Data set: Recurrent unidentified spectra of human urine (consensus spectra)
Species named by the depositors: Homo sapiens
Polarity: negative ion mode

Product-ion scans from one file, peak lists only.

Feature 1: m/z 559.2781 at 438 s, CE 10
abundant (above 33% of base peak): 559.276
less abundant (8-33%): 381.067
low abundance (below 8%): 357.083,358.086,380.070,383.062

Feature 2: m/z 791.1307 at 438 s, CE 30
abundant (above 33% of base peak): 411.029
less abundant (8-33%): 323.049,367.039,395.056,433.011,612.062
low abundance (below 8%): 178.051,231.970,249.981,568.072

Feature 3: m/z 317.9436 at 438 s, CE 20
abundant (above 33% of base peak): 156.895
less abundant (8-33%): 273.953,317.943
low abundance (below 8%): 195.906,238.071,274.141,301.083

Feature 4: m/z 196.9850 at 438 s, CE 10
abundant (above 33% of base peak): 126.092,151.061,153.056,153.092,179.055,196.984
less abundant (8-33%): 112.040,127.051,154.062,168.006

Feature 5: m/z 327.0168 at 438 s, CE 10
abundant (above 33% of base peak): 309.005,327.016
low abundance (below 8%): 113.024,151.040,175.025,283.076

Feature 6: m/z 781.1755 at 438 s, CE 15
abundant (above 33% of base peak): 379.091
low abundance (below 8%): 178.051,401.074

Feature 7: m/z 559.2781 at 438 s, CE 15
abundant (above 33% of base peak): 381.067,559.277
less abundant (8-33%): 380.082
low abundance (below 8%): 175.025,209.068,357.084,358.086,379.082,383.063,383.099

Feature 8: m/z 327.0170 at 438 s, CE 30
abundant (above 33% of base peak): 79.957,309.005
less abundant (8-33%): 151.040
low abundance (below 8%): 85.029,113.024,145.062,247.059

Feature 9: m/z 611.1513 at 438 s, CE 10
abundant (above 33% of base peak): 209.068,410.108
less abundant (8-33%): 410.021,411.029,433.010,611.149
low abundance (below 8%): 379.092,401.074

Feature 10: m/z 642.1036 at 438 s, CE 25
abundant (above 33% of base peak): 395.056,441.061,574.114
less abundant (8-33%): 262.003
low abundance (below 8%): 178.050,417.038,441.021

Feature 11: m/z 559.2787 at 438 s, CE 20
abundant (above 33% of base peak): 380.082,381.067,559.277
less abundant (8-33%): 379.081
low abundance (below 8%): 113.024,175.025,209.068,358.086,383.064,383.098

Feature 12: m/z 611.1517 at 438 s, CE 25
abundant (above 33% of base peak): 209.068
less abundant (8-33%): 401.074,410.108,411.029,432.094
low abundance (below 8%): 366.030,367.038,381.067,433.010,568.070

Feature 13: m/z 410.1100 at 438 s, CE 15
abundant (above 33% of base peak): 209.068
less abundant (8-33%): 410.109
low abundance (below 8%): 366.030,367.039

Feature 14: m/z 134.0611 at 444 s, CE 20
abundant (above 33% of base peak): 134.061
low abundance (below 8%): 56.014,132.045

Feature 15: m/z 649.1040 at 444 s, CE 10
abundant (above 33% of base peak): 335.038

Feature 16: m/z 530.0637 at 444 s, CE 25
abundant (above 33% of base peak): 246.993,330.030,351.004,354.030
less abundant (8-33%): 192.982,288.019,289.003,289.999,392.030,530.062

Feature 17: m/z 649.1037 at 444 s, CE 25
abundant (above 33% of base peak): 335.038
less abundant (8-33%): 135.006,197.006,291.048
low abundance (below 8%): 153.016,203.032

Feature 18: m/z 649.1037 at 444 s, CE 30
abundant (above 33% of base peak): 135.006,291.048,335.039
less abundant (8-33%): 139.001,153.016,197.006,203.032
low abundance (below 8%): 93.034,112.016,175.037

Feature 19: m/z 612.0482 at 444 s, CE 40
abundant (above 33% of base peak): 196.044,276.001
low abundance (below 8%): 137.024,181.020

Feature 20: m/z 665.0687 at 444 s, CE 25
abundant (above 33% of base peak): 289.003,351.003,489.035
less abundant (8-33%): 192.982,246.992,248.972,313.003
low abundance (below 8%): 290.982,307.013,445.045

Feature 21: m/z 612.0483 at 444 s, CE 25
abundant (above 33% of base peak): 276.001
less abundant (8-33%): 196.044
low abundance (below 8%): 137.024

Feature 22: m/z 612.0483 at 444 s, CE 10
abundant (above 33% of base peak): 276.001,612.047
less abundant (8-33%): 436.014
low abundance (below 8%): 313.057

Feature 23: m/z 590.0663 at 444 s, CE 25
abundant (above 33% of base peak): 276.001
less abundant (8-33%): 196.044

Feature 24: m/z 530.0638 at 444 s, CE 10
abundant (above 33% of base peak): 530.062
low abundance (below 8%): 330.030,351.004,354.083,392.030,486.072

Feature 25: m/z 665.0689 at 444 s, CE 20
abundant (above 33% of base peak): 489.035
less abundant (8-33%): 351.003
low abundance (below 8%): 246.992,289.003,313.003,445.046,527.036

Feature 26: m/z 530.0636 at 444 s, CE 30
abundant (above 33% of base peak): 192.982,234.009,246.993,288.019,289.003,289.999,330.030,351.004,354.030
less abundant (8-33%): 248.972

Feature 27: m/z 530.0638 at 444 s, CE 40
abundant (above 33% of base peak): 192.982,234.009,246.993
less abundant (8-33%): 234.993,248.972,276.019,288.019,289.999,310.040,354.030

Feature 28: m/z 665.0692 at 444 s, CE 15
abundant (above 33% of base peak): 489.035
less abundant (8-33%): 351.013
low abundance (below 8%): 527.036,665.068

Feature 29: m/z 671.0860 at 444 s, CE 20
abundant (above 33% of base peak): 335.038
less abundant (8-33%): 137.024,495.051
low abundance (below 8%): 291.048,313.056,357.021

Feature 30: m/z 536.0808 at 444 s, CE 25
abundant (above 33% of base peak): 335.039
less abundant (8-33%): 135.006,197.007,291.049
low abundance (below 8%): 153.017,203.033,357.022,398.048

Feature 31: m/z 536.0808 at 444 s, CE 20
abundant (above 33% of base peak): 335.039
low abundance (below 8%): 135.006,197.007,291.049,357.022,398.048,536.079

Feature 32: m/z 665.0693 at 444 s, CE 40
abundant (above 33% of base peak): 192.982,246.993,248.972,313.003
less abundant (8-33%): 234.993,249.008,261.008,269.013,289.003,351.004

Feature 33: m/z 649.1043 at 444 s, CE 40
abundant (above 33% of base peak): 135.006
less abundant (8-33%): 93.035,112.017,139.001,153.017,175.038,197.007,203.033,291.049,335.039

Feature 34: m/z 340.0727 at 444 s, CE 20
abundant (above 33% of base peak): 165.041
low abundance (below 8%): 166.045

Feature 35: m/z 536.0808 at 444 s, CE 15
abundant (above 33% of base peak): 335.039
less abundant (8-33%): 536.079
low abundance (below 8%): 357.021,398.047

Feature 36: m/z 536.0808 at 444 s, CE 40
abundant (above 33% of base peak): 135.006
less abundant (8-33%): 93.035,112.017,139.001,153.017,175.038,197.007,203.033,291.049,335.039

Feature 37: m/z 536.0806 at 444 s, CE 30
abundant (above 33% of base peak): 135.006,291.049,335.039
less abundant (8-33%): 153.017,197.007,203.033
low abundance (below 8%): 112.017,139.001,357.021,398.048

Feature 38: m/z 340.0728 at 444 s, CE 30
abundant (above 33% of base peak): 165.041
low abundance (below 8%): 166.045

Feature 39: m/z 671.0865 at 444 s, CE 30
abundant (above 33% of base peak): 135.006,137.024,335.039
less abundant (8-33%): 197.007,291.049
low abundance (below 8%): 113.024,139.001,153.017,203.033,357.051

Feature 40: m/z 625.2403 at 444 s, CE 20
abundant (above 33% of base peak): 424.198
less abundant (8-33%): 178.051,625.238
low abundance (below 8%): 113.024,175.025,446.180

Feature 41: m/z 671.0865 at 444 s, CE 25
abundant (above 33% of base peak): 335.039
less abundant (8-33%): 135.006,137.024,291.049
low abundance (below 8%): 113.024,197.007,313.057,356.974,357.051,495.051

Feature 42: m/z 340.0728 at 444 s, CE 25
abundant (above 33% of base peak): 165.041
low abundance (below 8%): 166.045

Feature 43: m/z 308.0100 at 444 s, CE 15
abundant (above 33% of base peak): 262.004
less abundant (8-33%): 308.009
low abundance (below 8%): 178.051

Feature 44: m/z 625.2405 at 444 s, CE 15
abundant (above 33% of base peak): 424.198,625.238
low abundance (below 8%): 113.024,178.051,446.180

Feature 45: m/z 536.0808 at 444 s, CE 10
abundant (above 33% of base peak): 335.039,536.079
less abundant (8-33%): 357.021

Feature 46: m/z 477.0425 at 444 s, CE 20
abundant (above 33% of base peak): 276.001
low abundance (below 8%): 196.044,297.983

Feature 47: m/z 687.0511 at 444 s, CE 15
abundant (above 33% of base peak): 335.039,511.018,687.049
less abundant (8-33%): 313.057,334.987,366.976,372.094,445.006
low abundance (below 8%): 137.024,487.018

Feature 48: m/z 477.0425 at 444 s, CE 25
abundant (above 33% of base peak): 276.001
less abundant (8-33%): 196.044
low abundance (below 8%): 297.983

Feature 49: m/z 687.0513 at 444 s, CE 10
abundant (above 33% of base peak): 687.049
less abundant (8-33%): 313.057,335.039,372.094,511.025
low abundance (below 8%): 137.024,276.000,366.975,373.095,549.024

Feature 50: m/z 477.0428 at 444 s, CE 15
abundant (above 33% of base peak): 276.001
low abundance (below 8%): 297.983,477.041

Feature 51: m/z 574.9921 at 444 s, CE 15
abundant (above 33% of base peak): 276.001
low abundance (below 8%): 297.983,574.991

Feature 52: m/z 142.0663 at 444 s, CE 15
abundant (above 33% of base peak): 142.066
low abundance (below 8%): 98.061

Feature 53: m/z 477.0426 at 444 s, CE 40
abundant (above 33% of base peak): 196.044
less abundant (8-33%): 276.001
low abundance (below 8%): 181.020

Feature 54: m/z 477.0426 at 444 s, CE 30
abundant (above 33% of base peak): 196.044,276.001
low abundance (below 8%): 297.982

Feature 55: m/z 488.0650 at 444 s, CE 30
abundant (above 33% of base peak): 287.023
low abundance (below 8%): 207.066

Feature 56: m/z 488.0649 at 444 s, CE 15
abundant (above 33% of base peak): 287.023
less abundant (8-33%): 488.063

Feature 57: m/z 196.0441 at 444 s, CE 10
abundant (above 33% of base peak): 196.044
less abundant (8-33%): 181.020
low abundance (below 8%): 152.072

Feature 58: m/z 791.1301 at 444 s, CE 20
abundant (above 33% of base peak): 411.029
less abundant (8-33%): 433.011,612.062
low abundance (below 8%): 477.077,574.115

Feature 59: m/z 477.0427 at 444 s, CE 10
abundant (above 33% of base peak): 276.001,477.041
low abundance (below 8%): 297.983

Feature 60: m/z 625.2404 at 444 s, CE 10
abundant (above 33% of base peak): 625.238
low abundance (below 8%): 312.055,424.198

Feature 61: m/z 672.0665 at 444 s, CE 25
abundant (above 33% of base peak): 276.001,395.056
less abundant (8-33%): 196.044,234.009,493.006,592.108
low abundance (below 8%): 297.970,313.966,411.034

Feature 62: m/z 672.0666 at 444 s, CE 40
abundant (above 33% of base peak): 196.044,234.009,395.056
less abundant (8-33%): 243.009,276.001,351.067
low abundance (below 8%): 181.020,317.010,324.056,377.046

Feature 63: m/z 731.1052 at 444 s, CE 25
abundant (above 33% of base peak): 310.985,330.030,351.004,376.012,530.062
less abundant (8-33%): 246.993,288.019,289.003,354.030,392.030

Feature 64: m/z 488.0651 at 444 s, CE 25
abundant (above 33% of base peak): 287.023

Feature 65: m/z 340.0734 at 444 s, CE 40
abundant (above 33% of base peak): 165.042

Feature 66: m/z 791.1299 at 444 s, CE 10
abundant (above 33% of base peak): 612.069
less abundant (8-33%): 411.028,433.011,574.115,590.087
low abundance (below 8%): 379.090,410.019,791.124

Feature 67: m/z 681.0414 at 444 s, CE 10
abundant (above 33% of base peak): 366.976,681.039
less abundant (8-33%): 276.001,313.056,505.008
low abundance (below 8%): 234.970,335.039,340.072,543.008

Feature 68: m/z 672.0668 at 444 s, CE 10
abundant (above 33% of base peak): 276.001,493.006,672.065
less abundant (8-33%): 592.108
low abundance (below 8%): 277.004,313.966,475.014

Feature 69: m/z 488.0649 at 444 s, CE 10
abundant (above 33% of base peak): 287.023,488.063
low abundance (below 8%): 178.051

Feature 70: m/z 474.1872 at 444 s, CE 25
abundant (above 33% of base peak): 273.146
less abundant (8-33%): 187.072
low abundance (below 8%): 145.062,169.062,178.051,474.187

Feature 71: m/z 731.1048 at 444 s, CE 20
abundant (above 33% of base peak): 530.062
less abundant (8-33%): 310.985,376.012,392.030,552.044
low abundance (below 8%): 330.030,335.039,351.004,354.030,372.985

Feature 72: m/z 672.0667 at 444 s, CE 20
abundant (above 33% of base peak): 276.001,395.057,493.006
less abundant (8-33%): 592.108
low abundance (below 8%): 196.044,234.009,313.966

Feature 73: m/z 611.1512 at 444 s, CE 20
abundant (above 33% of base peak): 209.068,410.108,411.029
less abundant (8-33%): 401.074,410.019
low abundance (below 8%): 366.031,433.011,611.150

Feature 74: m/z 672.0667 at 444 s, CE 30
abundant (above 33% of base peak): 196.044,276.001,395.056
less abundant (8-33%): 234.009
low abundance (below 8%): 297.970,351.067,411.034,493.006

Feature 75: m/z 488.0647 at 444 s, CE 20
abundant (above 33% of base peak): 287.023
low abundance (below 8%): 488.062

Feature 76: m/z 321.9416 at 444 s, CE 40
abundant (above 33% of base peak): 160.893
less abundant (8-33%): 124.007,144.898,159.894
low abundance (below 8%): 134.061,144.078,153.898,161.894,178.051,277.951

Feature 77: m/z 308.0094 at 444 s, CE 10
abundant (above 33% of base peak): 262.003,308.009
low abundance (below 8%): 178.051,263.007,269.944

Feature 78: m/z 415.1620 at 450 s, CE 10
abundant (above 33% of base peak): 415.161
low abundance (below 8%): 113.024,175.024

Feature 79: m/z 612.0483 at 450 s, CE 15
abundant (above 33% of base peak): 276.001
low abundance (below 8%): 313.057,436.015,612.047

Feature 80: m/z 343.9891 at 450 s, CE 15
abundant (above 33% of base peak): 276.001
less abundant (8-33%): 297.983
low abundance (below 8%): 113.024,196.044

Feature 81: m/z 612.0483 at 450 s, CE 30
abundant (above 33% of base peak): 276.001
less abundant (8-33%): 196.044
low abundance (below 8%): 137.024

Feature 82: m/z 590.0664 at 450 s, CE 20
abundant (above 33% of base peak): 276.001
low abundance (below 8%): 196.044

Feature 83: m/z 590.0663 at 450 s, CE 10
abundant (above 33% of base peak): 276.001

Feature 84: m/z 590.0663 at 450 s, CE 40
abundant (above 33% of base peak): 196.044
less abundant (8-33%): 276.001
low abundance (below 8%): 181.020

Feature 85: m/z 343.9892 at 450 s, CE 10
abundant (above 33% of base peak): 276.001
less abundant (8-33%): 297.983
low abundance (below 8%): 343.988

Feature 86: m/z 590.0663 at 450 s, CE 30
abundant (above 33% of base peak): 196.044,276.001
low abundance (below 8%): 181.020

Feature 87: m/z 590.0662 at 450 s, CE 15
abundant (above 33% of base peak): 276.001

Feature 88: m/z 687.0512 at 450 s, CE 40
abundant (above 33% of base peak): 334.985
less abundant (8-33%): 192.982,246.993,248.972,256.975,270.990,289.003,310.985
low abundance (below 8%): 208.954,351.004

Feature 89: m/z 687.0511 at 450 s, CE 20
abundant (above 33% of base peak): 334.985,335.039,366.976,511.017,687.049
less abundant (8-33%): 310.985,372.987,433.007,445.007,487.018

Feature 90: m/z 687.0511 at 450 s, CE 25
abundant (above 33% of base peak): 310.985,334.985,511.017
less abundant (8-33%): 256.975,335.038,351.004,372.986,445.007
low abundance (below 8%): 366.976,489.035

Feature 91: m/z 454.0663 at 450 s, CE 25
abundant (above 33% of base peak): 96.959
less abundant (8-33%): 194.045
low abundance (below 8%): 247.964,356.098,365.020,409.009

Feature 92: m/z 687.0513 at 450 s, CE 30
abundant (above 33% of base peak): 310.985,334.985
less abundant (8-33%): 256.975,351.004,511.017
low abundance (below 8%): 192.982,246.993,270.990,289.003,372.986

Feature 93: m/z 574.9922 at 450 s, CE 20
abundant (above 33% of base peak): 276.001
low abundance (below 8%): 196.044,297.983

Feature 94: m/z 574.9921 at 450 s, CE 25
abundant (above 33% of base peak): 276.001
less abundant (8-33%): 196.044
low abundance (below 8%): 297.983

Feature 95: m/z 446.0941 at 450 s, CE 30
abundant (above 33% of base peak): 88.987,194.045,247.964
less abundant (8-33%): 60.992,238.009,250.941,283.941
low abundance (below 8%): 113.023,356.098,410.018

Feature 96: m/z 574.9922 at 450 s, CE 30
abundant (above 33% of base peak): 196.044,276.001
low abundance (below 8%): 297.983

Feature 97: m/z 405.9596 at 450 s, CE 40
abundant (above 33% of base peak): 196.044
less abundant (8-33%): 181.020
low abundance (below 8%): 164.917,252.019,276.001

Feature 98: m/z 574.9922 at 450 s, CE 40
abundant (above 33% of base peak): 196.044
less abundant (8-33%): 276.001
low abundance (below 8%): 181.020,297.983

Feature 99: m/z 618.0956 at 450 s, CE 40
abundant (above 33% of base peak): 196.044,276.001
low abundance (below 8%): 181.020

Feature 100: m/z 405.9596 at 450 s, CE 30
abundant (above 33% of base peak): 196.044,276.001
less abundant (8-33%): 164.917,326.002
low abundance (below 8%): 113.024,298.007,359.953

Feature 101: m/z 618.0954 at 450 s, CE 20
abundant (above 33% of base peak): 276.001

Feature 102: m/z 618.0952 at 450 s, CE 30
abundant (above 33% of base peak): 276.001
less abundant (8-33%): 196.044

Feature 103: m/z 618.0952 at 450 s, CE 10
abundant (above 33% of base peak): 276.001
less abundant (8-33%): 618.094

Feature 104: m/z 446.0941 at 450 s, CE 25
abundant (above 33% of base peak): 88.987,194.045
less abundant (8-33%): 247.964,250.941,283.941,356.098,410.017
low abundance (below 8%): 60.992,113.023,195.048

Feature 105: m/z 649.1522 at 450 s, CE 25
abundant (above 33% of base peak): 324.072
less abundant (8-33%): 193.034,325.075,346.053
low abundance (below 8%): 96.959,113.023,321.106,322.109

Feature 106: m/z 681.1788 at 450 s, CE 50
abundant (above 33% of base peak): 150.055,194.044
less abundant (8-33%): 93.033
low abundance (below 8%): 127.049,151.058,193.047,195.048,247.963,259.105,323.082

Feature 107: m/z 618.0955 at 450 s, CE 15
abundant (above 33% of base peak): 276.001

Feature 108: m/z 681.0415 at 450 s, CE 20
abundant (above 33% of base peak): 366.976
less abundant (8-33%): 234.970,278.960
low abundance (below 8%): 208.954,250.965,262.965,304.976,505.007

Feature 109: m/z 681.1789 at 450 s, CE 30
abundant (above 33% of base peak): 194.044
less abundant (8-33%): 356.098
low abundance (below 8%): 150.055,193.034,195.048,321.105,322.109,323.112,324.071

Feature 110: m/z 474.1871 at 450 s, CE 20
abundant (above 33% of base peak): 273.146
less abundant (8-33%): 474.186
low abundance (below 8%): 178.051,187.072

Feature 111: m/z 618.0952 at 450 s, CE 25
abundant (above 33% of base peak): 276.001
less abundant (8-33%): 196.044

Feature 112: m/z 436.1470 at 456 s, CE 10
abundant (above 33% of base peak): 436.146
low abundance (below 8%): 391.065

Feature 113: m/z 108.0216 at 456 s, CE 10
abundant (above 33% of base peak): 108.021
low abundance (below 8%): 80.026

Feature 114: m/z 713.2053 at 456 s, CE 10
abundant (above 33% of base peak): 356.098
less abundant (8-33%): 357.101

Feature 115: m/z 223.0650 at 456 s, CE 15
abundant (above 33% of base peak): 223.064
low abundance (below 8%): 123.045,194.998

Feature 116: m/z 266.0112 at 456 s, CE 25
abundant (above 33% of base peak): 266.011
low abundance (below 8%): 93.035,136.040,149.987,162.056,194.998,197.013,200.033,202.049,222.992

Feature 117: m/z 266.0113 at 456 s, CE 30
abundant (above 33% of base peak): 266.011
less abundant (8-33%): 149.987,200.033
low abundance (below 8%): 93.034,118.030,136.040,162.056,184.038,194.997,202.048

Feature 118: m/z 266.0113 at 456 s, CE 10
abundant (above 33% of base peak): 266.011
low abundance (below 8%): 198.041,222.992
